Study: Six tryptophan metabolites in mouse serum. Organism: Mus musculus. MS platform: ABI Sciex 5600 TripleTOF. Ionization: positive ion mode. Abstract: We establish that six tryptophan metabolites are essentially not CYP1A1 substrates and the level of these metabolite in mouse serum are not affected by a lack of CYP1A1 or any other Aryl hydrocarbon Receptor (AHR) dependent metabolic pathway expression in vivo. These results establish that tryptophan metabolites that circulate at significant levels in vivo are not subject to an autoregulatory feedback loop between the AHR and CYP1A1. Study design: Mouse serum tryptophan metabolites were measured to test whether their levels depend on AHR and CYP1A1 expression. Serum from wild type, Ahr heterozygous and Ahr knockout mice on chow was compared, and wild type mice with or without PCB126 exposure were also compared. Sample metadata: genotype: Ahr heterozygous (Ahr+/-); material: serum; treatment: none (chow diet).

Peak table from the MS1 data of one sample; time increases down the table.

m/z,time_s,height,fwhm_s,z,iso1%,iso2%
794.5545,798,6.2e2,34,-,-,-
839.6347,798,5.5e2,10,-,-,-
702.5601,798,5.4e2,26,-,-,-
538.2888,798,4.6e2,28,-,-,-
425.2988,798,4.2e2,16,-,-,-
752.5156,798,3.5e2,26,-,-,-
359.2188,800,2.0e3,21,-,-,-
455.3152,800,2.0e3,13,-,-,-
412.3408,800,1.8e3,10,-,-,-
934.5263,800,1.1e3,18,-,-,-
337.2339,800,1.0e3,23,-,-,-
249.1835,800,7.1e2,13,-,-,-
385.2708,800,5.2e2,16,-,-,-
351.2136,800,4.1e2,13,-,-,-
333.2030,803,7.5e2,26,-,-,-
832.5841,803,7.5e2,49,-,-,-
445.3680,806,1.4e3,18,-,-,-
661.3062,806,5.3e2,26,-,-,-
557.3428,808,2.2e3,16,-,-,-
575.3568,808,1.9e3,16,1,41,-
552.3387,808,9.1e2,16,-,-,-
740.4311,808,7.3e2,36,-,-,-
593.3632,808,6.7e2,13,-,-,-
601.2452,808,4.5e2,21,-,-,-
441.3363,811,2.4e3,13,-,-,-
834.5966,811,9.0e2,28,-,-,-
802.6170,811,8.9e2,34,-,-,-
371.3584,811,8.3e2,31,-,-,-
429.3303,811,8.0e2,28,-,-,-
791.5637,811,7.5e2,18,-,-,-
865.5272,811,7.0e2,18,-,-,-
760.5831,811,6.6e2,23,-,-,-
122.0956,811,5.9e2,80,-,-,-
530.3211,813,2.2e3,16,-,-,-
730.5374,813,2.1e3,49,1,58,-
835.6634,813,2.1e3,23,1,54,-
729.5878,813,1.8e3,31,-,-,-
636.3828,813,1.3e3,39,-,-,-
799.6617,813,1.1e3,31,1,59,-
779.5370,813,1.0e3,26,-,-,-
